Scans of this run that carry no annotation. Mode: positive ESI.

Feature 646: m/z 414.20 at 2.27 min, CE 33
146.13,4
188.11,38
191.16,8
192.19,21
193.14,6
205.00,100
209.11,25
210.12,86

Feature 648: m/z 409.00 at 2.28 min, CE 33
146.00,4
188.11,36
205.07,100

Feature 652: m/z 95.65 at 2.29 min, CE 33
94.97,100
96.00,85

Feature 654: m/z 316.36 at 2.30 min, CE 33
101.96,100
102.98,4
114.92,3
123.01,28
127.92,4
184.16,8
255.20,4

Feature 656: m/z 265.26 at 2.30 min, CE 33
113.95,11
115.02,8
152.04,9
177.05,57
178.03,5
206.12,20
248.19,100
249.21,10

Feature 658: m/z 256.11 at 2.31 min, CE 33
239.26,100

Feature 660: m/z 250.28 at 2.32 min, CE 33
135.90,100
136.95,8
174.00,3
232.24,8
233.15,3

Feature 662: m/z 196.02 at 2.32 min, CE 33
163.11,13
163.91,100
177.04,4
178.11,6
179.14,4
181.98,4

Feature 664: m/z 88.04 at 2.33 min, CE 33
87.05,9
88.10,100

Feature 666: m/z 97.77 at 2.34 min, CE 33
54.85,2
68.89,4
97.98,100

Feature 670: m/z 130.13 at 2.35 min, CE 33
74.00,3
129.95,100

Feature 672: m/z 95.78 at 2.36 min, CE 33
94.90,100
95.83,74

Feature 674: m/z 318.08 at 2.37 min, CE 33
121.01,5
179.16,5
180.09,5
187.08,16
205.04,70
229.02,33
247.11,57
265.07,100
283.02,4
300.93,74

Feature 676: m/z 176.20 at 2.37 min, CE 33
158.34,7
159.01,100

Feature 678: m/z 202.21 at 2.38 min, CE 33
158.03,100
184.19,16

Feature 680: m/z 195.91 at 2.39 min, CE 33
162.98,15
163.93,100
177.09,6
177.97,10
178.93,4
181.64,6

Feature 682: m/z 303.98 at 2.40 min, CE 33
150.05,4
154.87,12
187.10,5
199.01,23
251.02,4
285.25,7
286.31,34
286.99,100

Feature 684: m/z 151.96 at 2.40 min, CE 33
122.98,48
124.03,10
132.97,6
134.84,100
152.02,6

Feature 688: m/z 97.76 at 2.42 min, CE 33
54.72,2
68.89,4
69.97,1
97.92,100

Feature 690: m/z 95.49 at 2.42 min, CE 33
94.90,100

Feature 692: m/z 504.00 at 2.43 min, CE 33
354.45,4
355.14,18
385.41,4
485.40,7
486.21,10
486.90,100

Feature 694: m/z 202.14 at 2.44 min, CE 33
158.13,77
183.25,4
184.14,100
185.04,6

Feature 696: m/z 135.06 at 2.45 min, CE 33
88.96,100
106.91,3
135.12,33

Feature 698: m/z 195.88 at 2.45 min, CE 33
163.80,100
177.00,27
177.89,13
179.02,4
181.84,4

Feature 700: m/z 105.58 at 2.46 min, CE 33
59.84,57
72.90,33
86.94,55
87.84,100

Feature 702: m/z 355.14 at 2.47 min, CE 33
193.03,100

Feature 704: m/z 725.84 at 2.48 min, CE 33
235.58,9
253.60,9
274.59,9
285.20,8
340.39,20
342.26,10
384.47,40
402.19,33
518.35,11
520.64,7
532.68,7
545.40,12
546.40,22
562.39,17
564.57,100
588.57,11
594.24,7
642.22,21
656.46,10
690.32,20
693.85,18
708.59,61

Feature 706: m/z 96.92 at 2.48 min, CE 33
68.95,2
96.94,100

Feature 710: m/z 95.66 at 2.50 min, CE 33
94.87,100
95.85,70

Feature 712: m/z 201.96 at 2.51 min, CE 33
158.20,3
184.05,100

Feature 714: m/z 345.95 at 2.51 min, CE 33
167.04,100
227.21,6
274.19,14
275.12,4
299.18,4
300.32,4
327.41,18
328.30,47
328.96,62

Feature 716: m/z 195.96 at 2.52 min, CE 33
163.15,14
163.95,100
177.13,4
178.00,6
179.02,3
181.84,4

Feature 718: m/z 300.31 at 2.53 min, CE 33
283.14,100

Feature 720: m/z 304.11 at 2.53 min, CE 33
107.02,61
108.97,12
160.88,8
180.20,3
197.96,19
199.10,10
267.22,5
268.62,100
286.40,23
287.06,31

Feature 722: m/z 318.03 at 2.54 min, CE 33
121.01,3
138.97,100
180.09,5
261.31,6
300.78,45

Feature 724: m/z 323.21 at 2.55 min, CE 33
160.96,11
185.01,100
186.06,3
203.07,56
204.00,4
305.13,3

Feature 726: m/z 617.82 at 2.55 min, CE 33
311.21,7
312.07,8
425.44,12
454.30,7
455.44,8
456.75,26
457.58,100
467.31,10
470.73,8
485.64,8
559.46,5
560.96,5
570.69,6
572.52,6
573.51,7
582.30,11
584.27,7
586.48,10
598.57,20
599.68,42
600.56,32
605.43,13

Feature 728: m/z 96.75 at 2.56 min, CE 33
68.85,2
96.82,100

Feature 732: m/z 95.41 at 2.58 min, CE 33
66.87,100

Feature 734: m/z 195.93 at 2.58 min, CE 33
162.96,11
163.94,100
177.07,4
178.08,6
181.65,5

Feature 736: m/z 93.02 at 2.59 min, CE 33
60.83,2
64.00,1
64.88,1
74.83,1
92.81,100

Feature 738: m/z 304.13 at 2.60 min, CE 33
199.26,16
285.24,4
286.13,11
286.79,100

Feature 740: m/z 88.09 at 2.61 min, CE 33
86.84,7
87.91,100

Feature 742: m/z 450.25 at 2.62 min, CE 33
145.01,8
157.12,5
161.02,8
162.95,12
171.11,6
199.13,4
217.08,19
235.11,17
252.48,12
253.09,43
270.37,20
271.12,74
288.76,11
324.97,100
432.39,3

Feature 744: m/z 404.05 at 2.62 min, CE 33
179.99,4
207.05,21
225.06,100
386.57,4

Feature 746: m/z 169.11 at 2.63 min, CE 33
151.00,100

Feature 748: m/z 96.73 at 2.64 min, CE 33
77.88,1
96.89,100

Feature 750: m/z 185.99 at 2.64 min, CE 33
109.86,100
110.93,8
156.99,4
167.08,43
168.09,8
169.12,14

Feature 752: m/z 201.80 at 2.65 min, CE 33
113.10,5
131.02,7
141.10,9
145.17,9
145.95,5
155.03,10
155.95,18
157.06,14
158.05,41
158.97,14
165.02,15
165.98,5
167.02,9
168.99,19
170.14,12
172.21,7
173.17,18
174.06,27
175.17,5
183.05,84
184.07,100
185.08,85

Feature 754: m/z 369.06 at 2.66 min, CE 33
109.91,5
184.98,100

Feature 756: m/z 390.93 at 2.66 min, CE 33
206.35,9
207.03,100

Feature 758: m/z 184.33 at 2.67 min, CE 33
109.12,9
110.02,100
156.86,3
166.12,4
166.94,40

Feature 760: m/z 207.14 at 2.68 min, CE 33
75.89,11
97.14,15
132.96,5
138.73,6
145.04,5
147.21,7
149.02,13
150.09,13
150.91,11
156.12,13
160.28,9
170.39,17
171.23,14
173.97,32
175.24,10
188.04,88
188.99,100
190.03,52
191.94,6
198.32,53
199.41,11
207.06,9

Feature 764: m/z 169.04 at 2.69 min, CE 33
141.05,3
150.02,22
151.05,100

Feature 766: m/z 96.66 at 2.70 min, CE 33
68.88,1
96.96,100

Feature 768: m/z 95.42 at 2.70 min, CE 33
67.93,1
95.79,100

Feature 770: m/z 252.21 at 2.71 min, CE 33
84.03,15
104.92,62
131.48,5
132.16,9
148.11,7
162.03,57
163.15,6
172.09,14
174.02,12
175.05,16
175.98,22
176.97,5
188.19,5
190.12,100
191.15,17
206.13,5
216.12,12
217.12,4
233.34,9
234.24,44
235.09,10
242.86,16

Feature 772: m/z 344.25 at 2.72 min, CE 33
327.23,100

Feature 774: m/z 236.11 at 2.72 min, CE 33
192.14,16
218.07,100

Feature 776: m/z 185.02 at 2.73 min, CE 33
108.98,6
109.95,100
137.91,5
138.86,6
149.15,4
153.04,4
157.03,7
166.10,17
166.97,66
168.07,11

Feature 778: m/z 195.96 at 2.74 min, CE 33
163.22,23
163.90,100
177.08,7
177.99,7
179.04,4
181.71,6

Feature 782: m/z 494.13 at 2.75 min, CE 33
145.02,7
152.99,27
162.95,15
270.96,15
288.93,19
324.51,32
325.20,100

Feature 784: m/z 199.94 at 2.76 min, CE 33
153.94,100
182.88,12

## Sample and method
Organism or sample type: Nicotiana tabacum
Sample: method: LC-MS positive ion mode, Thermo LTQ; strain: White Burley; material: leaf
Study: M-CMV infected Nicotiana tabacum
